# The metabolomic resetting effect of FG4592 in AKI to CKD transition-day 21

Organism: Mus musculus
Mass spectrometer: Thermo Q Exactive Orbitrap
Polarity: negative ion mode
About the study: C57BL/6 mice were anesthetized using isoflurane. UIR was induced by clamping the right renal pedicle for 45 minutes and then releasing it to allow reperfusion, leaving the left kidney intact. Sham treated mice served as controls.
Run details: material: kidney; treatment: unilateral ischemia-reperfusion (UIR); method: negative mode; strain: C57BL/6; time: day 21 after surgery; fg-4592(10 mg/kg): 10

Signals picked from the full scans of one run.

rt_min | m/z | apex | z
11.75 | 114.055 | 4.3e5 | -
11.76 | 308.993 | 8.6e4 | -
11.76 | 449.151 | 6.6e4 | -
11.77 | 426.146 | 2.1e5 | 1
11.77 | 149.987 | 4.9e4 | -
11.78 | 135.970 | 4.6e5 | -
11.78 | 293.176 | 1.8e5 | 1
11.78 | 149.999 | 4.7e4 | -
11.78 | 443.136 | 4.3e4 | -
11.78 | 115.919 | 7.0e5 | -
11.78 | 132.899 | 3.4e5 | -
11.78 | 418.178 | 9.7e4 | 1
11.78 | 635.768 | 4.6e4 | -
11.79 | 152.034 | 3.8e5 | 1
11.79 | 177.902 | 9.9e4 | -
11.79 | 283.068 | 9.4e4 | -
11.79 | 150.049 | 3.5e4 | -
11.80 | 135.893 | 8.4e5 | -
11.80 | 134.046 | 7.1e5 | -
11.80 | 251.165 | 6.3e4 | -
11.81 | 134.888 | 5.3e4 | -
11.82 | 142.923 | 2.6e5 | -
11.82 | 515.122 | 7.5e4 | -
11.82 | 547.060 | 4.2e4 | -
11.83 | 360.109 | 1.7e5 | 1
11.83 | 297.112 | 1.2e5 | -
11.83 | 389.198 | 1.1e5 | -
11.83 | 125.899 | 7.2e4 | -
11.83 | 333.090 | 7.2e4 | -
11.83 | 242.176 | 3.7e4 | -
11.84 | 161.035 | 6.7e4 | -
11.84 | 253.181 | 5.7e4 | -
11.85 | 444.973 | 3.6e4 | -
11.87 | 146.965 | 4.9e5 | -
11.87 | 598.247 | 3.9e5 | 2
11.88 | 112.984 | 7.8e5 | -
11.88 | 114.055 | 5.2e5 | -
11.88 | 87.007 | 3.8e5 | -
11.88 | 267.127 | 3.7e5 | 1
11.88 | 117.018 | 3.2e5 | -
11.88 | 102.955 | 4.8e4 | -
11.88 | 175.060 | 3.9e4 | -
11.89 | 132.899 | 3.8e5 | -
11.89 | 210.077 | 3.4e4 | -
11.90 | 136.998 | 5.3e5 | -
11.90 | 256.192 | 4.5e4 | -
11.91 | 183.076 | 4.0e4 | -
11.92 | 142.923 | 2.8e5 | -
11.92 | 255.197 | 4.2e4 | -
11.93 | 186.076 | 3.9e4 | -
11.93 | 249.149 | 3.5e4 | -
11.93 | 112.984 | 7.2e5 | -
11.93 | 223.046 | 3.3e4 | -
11.94 | 412.967 | 5.9e4 | -
11.94 | 313.239 | 4.4e4 | -
11.94 | 368.977 | 3.6e4 | -
11.95 | 132.899 | 3.9e5 | -
11.95 | 129.974 | 6.0e4 | -
11.96 | 134.046 | 6.9e5 | -
11.96 | 316.890 | 8.3e4 | -
11.96 | 117.927 | 4.4e5 | -
11.96 | 119.945 | 7.2e4 | -
11.96 | 283.104 | 3.6e4 | -
11.97 | 418.178 | 1.2e5 | -
11.97 | 239.165 | 5.4e4 | -
11.97 | 181.062 | 3.5e4 | -
11.98 | 115.919 | 7.8e5 | -
11.98 | 142.923 | 3.2e5 | -
11.98 | 322.094 | 1.4e5 | -
11.98 | 305.104 | 6.1e4 | -
11.98 | 335.223 | 4.7e4 | -
12.00 | 114.055 | 5.3e5 | -
12.00 | 277.145 | 2.2e5 | -
12.00 | 294.208 | 1.0e5 | -
12.00 | 98.023 | 8.0e4 | -
12.00 | 134.888 | 5.5e4 | -
12.01 | 112.984 | 7.5e5 | -
12.01 | 117.018 | 3.4e5 | -
12.01 | 346.224 | 1.7e5 | -
12.01 | 372.961 | 1.1e5 | -
12.01 | 270.208 | 9.1e4 | -
12.01 | 376.955 | 7.6e4 | -
12.01 | 157.013 | 3.3e4 | -
12.03 | 249.116 | 3.9e5 | 1
12.03 | 336.195 | 1.8e5 | -
12.03 | 382.235 | 1.8e5 | -
12.03 | 363.214 | 1.6e5 | -
12.03 | 411.243 | 1.1e5 | -
12.03 | 134.899 | 5.1e4 | -
12.03 | 178.843 | 3.8e4 | -
12.03 | 163.050 | 3.4e4 | -
12.04 | 134.046 | 7.0e5 | -
12.04 | 136.998 | 5.4e5 | -
12.04 | 374.958 | 1.5e5 | -
12.05 | 88.039 | 3.4e5 | -
12.05 | 333.208 | 4.4e4 | -
12.05 | 109.039 | 3.8e4 | -
12.05 | 85.028 | 3.3e4 | -
12.06 | 532.329 | 8.5e4 | -
12.06 | 174.886 | 3.3e4 | -
12.07 | 150.000 | 4.9e4 | -
12.07 | 381.265 | 4.8e4 | -
12.07 | 307.192 | 3.8e4 | -
12.07 | 269.088 | 3.4e4 | -
12.08 | 136.998 | 5.6e5 | -
12.08 | 125.899 | 6.5e4 | -
12.08 | 134.898 | 4.6e4 | -
12.10 | 391.213 | 6.2e5 | 1
12.10 | 336.984 | 1.2e5 | -
12.10 | 671.314 | 1.0e5 | -
12.10 | 120.895 | 7.8e4 | -
12.10 | 286.081 | 4.7e4 | -
12.10 | 174.055 | 3.4e4 | -
12.11 | 381.232 | 9.0e5 | -
12.11 | 114.055 | 5.8e5 | -
12.11 | 135.970 | 4.9e5 | -
12.11 | 132.899 | 4.2e5 | -
12.11 | 335.153 | 1.2e5 | -
12.11 | 146.907 | 9.6e4 | -
12.11 | 258.153 | 6.7e4 | -
12.11 | 209.085 | 3.5e4 | -
12.12 | 152.885 | 1.3e5 | -
12.12 | 175.060 | 4.0e4 | -
12.12 | 162.030 | 3.6e4 | -
12.12 | 210.077 | 3.3e4 | -
12.13 | 288.986 | 1.5e5 | -
12.13 | 311.223 | 5.8e4 | -
12.13 | 351.218 | 4.4e4 | -
12.14 | 112.984 | 8.0e5 | -
12.14 | 249.117 | 5.9e5 | 1
12.14 | 142.923 | 3.3e5 | -
12.14 | 147.019 | 4.3e4 | -
12.15 | 479.298 | 1.8e5 | -
12.15 | 151.888 | 5.5e4 | -
12.15 | 192.102 | 3.6e4 | -
12.16 | 182.045 | 5.9e4 | -
12.16 | 111.007 | 5.7e4 | -
12.16 | 208.082 | 4.0e4 | -
12.16 | 119.898 | 3.8e4 | -
12.16 | 299.099 | 3.7e4 | -
12.17 | 112.984 | 7.0e5 | -
12.18 | 118.898 | 2.4e5 | -
12.18 | 390.233 | 9.8e4 | -
12.18 | 528.310 | 7.7e4 | -
12.18 | 125.899 | 6.5e4 | -
12.18 | 613.253 | 5.3e4 | -
12.18 | 206.082 | 4.0e4 | -
12.20 | 331.978 | 1.8e5 | -
12.20 | 270.208 | 5.0e4 | -
12.21 | 733.400 | 2.4e5 | -
12.21 | 408.919 | 1.3e5 | -
12.21 | 390.971 | 5.4e4 | -
12.22 | 406.922 | 8.9e4 | -
12.22 | 386.977 | 6.8e4 | -
12.22 | 155.045 | 6.7e4 | -
12.22 | 201.112 | 5.6e4 | -
12.22 | 157.122 | 4.3e4 | -
12.22 | 350.897 | 4.1e4 | -
12.23 | 112.984 | 8.1e5 | -
12.23 | 353.980 | 3.6e5 | -
12.23 | 293.180 | 1.4e5 | -
12.23 | 229.180 | 1.1e5 | -
12.23 | 360.219 | 8.4e4 | -
12.23 | 125.898 | 5.4e4 | -
12.23 | 263.166 | 4.0e4 | -
12.23 | 199.035 | 3.7e4 | -
12.24 | 114.055 | 6.7e5 | -
12.24 | 132.899 | 4.8e5 | -
12.24 | 150.888 | 3.5e5 | -
12.24 | 410.916 | 9.8e4 | -
12.24 | 685.277 | 5.9e4 | -
12.24 | 197.060 | 5.5e4 | -
12.24 | 146.081 | 3.8e4 | -
12.25 | 478.294 | 7.0e5 | -
12.25 | 310.988 | 1.7e5 | -
12.25 | 388.974 | 9.2e4 | -
12.25 | 180.841 | 3.9e4 | -
12.25 | 156.029 | 3.6e4 | -
12.25 | 326.234 | 3.5e4 | -
12.25 | 116.933 | 3.4e4 | -
12.26 | 150.000 | 5.7e4 | -
12.26 | 180.058 | 4.7e4 | -
12.27 | 586.347 | 6.9e4 | -
12.27 | 251.165 | 3.3e4 | -
12.28 | 291.161 | 1.4e5 | -
12.28 | 163.024 | 4.2e4 | -
12.30 | 186.076 | 4.7e4 | -
12.30 | 153.054 | 3.8e4 | -
12.31 | 395.247 | 1.8e5 | -
12.31 | 251.132 | 1.4e5 | -
12.31 | 917.521 | 9.0e4 | -
12.31 | 163.014 | 3.6e4 | -
12.33 | 114.055 | 6.7e5 | -
12.33 | 249.149 | 4.3e5 | -
12.33 | 114.935 | 4.9e4 | -
12.33 | 85.028 | 3.6e4 | -
12.33 | 141.066 | 3.3e4 | -
12.34 | 545.320 | 1.6e5 | -
12.34 | 263.165 | 1.6e5 | -
12.34 | 125.899 | 5.5e4 | -
